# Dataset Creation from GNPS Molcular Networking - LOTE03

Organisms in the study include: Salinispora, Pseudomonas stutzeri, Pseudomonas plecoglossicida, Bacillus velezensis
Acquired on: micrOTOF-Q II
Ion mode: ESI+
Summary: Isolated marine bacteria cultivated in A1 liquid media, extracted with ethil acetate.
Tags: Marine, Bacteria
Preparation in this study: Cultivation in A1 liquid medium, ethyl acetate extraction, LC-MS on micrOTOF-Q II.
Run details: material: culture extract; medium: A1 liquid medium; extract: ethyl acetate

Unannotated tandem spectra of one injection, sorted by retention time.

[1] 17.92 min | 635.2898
273.134 (237), 277.136 (264), 327.119 (242), 341.154 (235), 345.152 (999), 356.304 (486), 359.163 (762), 363.161 (325), 374.297 (332), 377.163 (589), 445.188 (396), 463.216 (344), 496.188 (225), 618.275 (230)

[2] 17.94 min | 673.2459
107.078 (11), 302.079 (7), 337.201 (7), 374.301 (13), 387.085 (7), 401.121 (12), 415.133 (16), 501.167 (9), 502.177 (9), 530.151 (6), 559.294 (7), 639.386 (6), 671.333 (10), 673.245 (999)

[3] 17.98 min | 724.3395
327.148 (207), 345.156 (976), 346.165 (162), 363.159 (185), 431.190 (999), 432.196 (195), 449.205 (199), 517.228 (353), 525.330 (210), 535.235 (130), 603.257 (116), 621.270 (165), 707.322 (124), 724.345 (404)

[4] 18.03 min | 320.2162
98.091 (261), 105.067 (333), 107.084 (261), 120.041 (352), 260.067 (270), 264.097 (294), 264.268 (391), 270.149 (999), 271.155 (541), 273.098 (251), 300.274 (372), 302.174 (985), 303.136 (270), 304.256 (454)

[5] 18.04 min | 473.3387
95.013 (707), 95.080 (508), 105.071 (640), 120.045 (508), 315.176 (707), 318.170 (530), 336.016 (949), 336.148 (684), 349.101 (618), 413.305 (662), 454.219 (833), 455.261 (756), 457.134 (563), 471.291 (999)

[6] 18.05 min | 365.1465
105.068 (374), 111.059 (213), 125.097 (201), 132.047 (189), 262.115 (300), 289.137 (817), 301.106 (201), 302.109 (213), 307.151 (353), 329.100 (711), 347.143 (841), 348.128 (999), 349.988 (408), 365.148 (470)

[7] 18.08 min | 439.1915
107.083 (220), 109.047 (345), 117.065 (273), 118.064 (184), 130.063 (999), 134.045 (389), 144.076 (325), 152.056 (226), 182.058 (237), 250.105 (876), 281.196 (145), 356.286 (167), 380.321 (190), 422.285 (150)

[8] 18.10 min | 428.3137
105.069 (148), 109.101 (140), 264.119 (140), 271.229 (426), 285.169 (142), 293.211 (192), 321.259 (154), 339.268 (655), 340.273 (150), 351.257 (166), 391.247 (152), 411.265 (206), 412.315 (160), 428.318 (999)

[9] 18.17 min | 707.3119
155.070 (67), 259.120 (73), 277.128 (129), 327.145 (305), 345.155 (999), 346.159 (185), 363.164 (232), 413.177 (120), 431.191 (470), 432.192 (119), 449.202 (173), 450.203 (52), 517.226 (158), 535.245 (139)

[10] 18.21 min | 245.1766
92.036 (160), 104.046 (137), 105.042 (66), 115.044 (66), 116.045 (148), 116.101 (73), 118.047 (92), 119.034 (140), 120.042 (999), 130.052 (62), 131.052 (95), 132.062 (208), 137.048 (69), 160.061 (140)

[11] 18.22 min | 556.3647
105.069 (41), 123.040 (50), 285.234 (46), 321.251 (56), 339.271 (181), 519.205 (62), 520.343 (999), 521.337 (301), 522.340 (55), 537.220 (44), 538.352 (98), 539.356 (60), 556.361 (56)

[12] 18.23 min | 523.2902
105.065 (378), 277.140 (250), 283.149 (424), 311.140 (740), 312.135 (336), 360.241 (306), 377.064 (538), 388.282 (360), 391.204 (794), 424.225 (365), 489.312 (557), 507.316 (999), 508.300 (373), 521.421 (296)

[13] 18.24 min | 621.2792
273.101 (555), 297.124 (592), 321.082 (916), 326.123 (731), 335.097 (629), 338.105 (685), 339.172 (999), 346.098 (611), 357.304 (639), 440.124 (583), 466.214 (592), 486.155 (722), 488.240 (564), 619.290 (823)

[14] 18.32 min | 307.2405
289.230 (999), 290.231 (176), 307.239 (260)

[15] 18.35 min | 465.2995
105.064 (171), 107.088 (137), 302.211 (111), 307.239 (341), 321.255 (189), 322.157 (206), 327.110 (126), 329.219 (103), 339.263 (230), 395.297 (201), 396.311 (152), 414.305 (161), 428.314 (999), 429.314 (286)

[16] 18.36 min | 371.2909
105.066 (47), 112.073 (999), 113.073 (72), 120.042 (59), 130.087 (57), 172.095 (50), 311.262 (73), 312.263 (75), 329.269 (95), 353.279 (336), 354.280 (107), 355.167 (56), 369.354 (59), 371.290 (528)

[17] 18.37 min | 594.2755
271.213 (305), 289.225 (342), 301.126 (999), 302.161 (345), 307.241 (584), 308.235 (305), 327.135 (581), 339.300 (345), 345.154 (770), 357.299 (309), 387.158 (349), 431.180 (378), 577.385 (335), 592.340 (491)

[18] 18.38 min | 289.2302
93.066 (276), 93.926 (263), 107.062 (250), 108.084 (283), 109.114 (302), 121.066 (269), 136.047 (348), 256.175 (342), 269.103 (309), 272.177 (381), 273.068 (447), 273.206 (999), 274.188 (256), 287.311 (361)

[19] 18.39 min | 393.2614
105.068 (112), 109.099 (57), 121.029 (72), 149.022 (76), 285.223 (60), 321.249 (132), 336.140 (57), 339.272 (369), 340.250 (166), 341.245 (68), 356.298 (999), 357.296 (238), 359.229 (65), 376.243 (135)

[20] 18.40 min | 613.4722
289.230 (380), 290.231 (78), 307.239 (999), 308.245 (238)

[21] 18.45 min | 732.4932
285.244 (924), 286.244 (182), 289.223 (149), 307.237 (223), 361.117 (67), 369.314 (83), 426.259 (999), 427.266 (262), 429.283 (64), 448.244 (80), 508.353 (253), 509.344 (68), 729.302 (80), 730.297 (134)

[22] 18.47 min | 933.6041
285.244 (979), 286.244 (820), 287.270 (160), 426.263 (702), 427.264 (696), 428.269 (349), 429.271 (201), 474.309 (92), 490.329 (80), 491.342 (210), 492.333 (124), 508.355 (880), 509.356 (999), 510.357 (492)

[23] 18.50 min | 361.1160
92.044 (98), 120.043 (999), 121.049 (71), 317.095 (44), 324.195 (42), 361.116 (265)

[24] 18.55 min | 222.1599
90.938 (71), 91.051 (395), 92.035 (104), 95.077 (247), 96.040 (203), 102.073 (252), 103.049 (999), 105.066 (955), 107.062 (302), 111.042 (143), 116.105 (203), 119.076 (214), 121.027 (274), 150.047 (203)

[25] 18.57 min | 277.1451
91.052 (462), 103.057 (261), 105.058 (446), 106.077 (145), 107.047 (999), 120.094 (132), 121.032 (550), 122.030 (157), 123.068 (145), 140.032 (135), 141.066 (157), 149.019 (302), 161.065 (173), 262.187 (160)

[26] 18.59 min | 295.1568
105.064 (268), 107.054 (545), 108.003 (75), 118.063 (80), 121.029 (849), 122.028 (198), 149.021 (999), 175.069 (86), 260.004 (98), 275.032 (170), 276.027 (138), 277.201 (155), 278.141 (79), 293.226 (127)

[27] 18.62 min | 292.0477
259.006 (96), 274.036 (999), 275.037 (174), 276.030 (62)

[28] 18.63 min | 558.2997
95.082 (172), 122.056 (215), 285.241 (869), 286.249 (190), 289.178 (265), 292.047 (156), 293.203 (445), 486.250 (227), 492.264 (374), 504.278 (999), 505.265 (271), 522.288 (186), 543.363 (243), 556.311 (153)

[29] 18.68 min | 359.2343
104.041 (55), 105.026 (60), 120.045 (59), 132.051 (57), 313.224 (162), 340.227 (98), 341.226 (999), 342.228 (290), 343.234 (45)

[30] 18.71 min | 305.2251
287.213 (999), 288.215 (207), 305.223 (286)
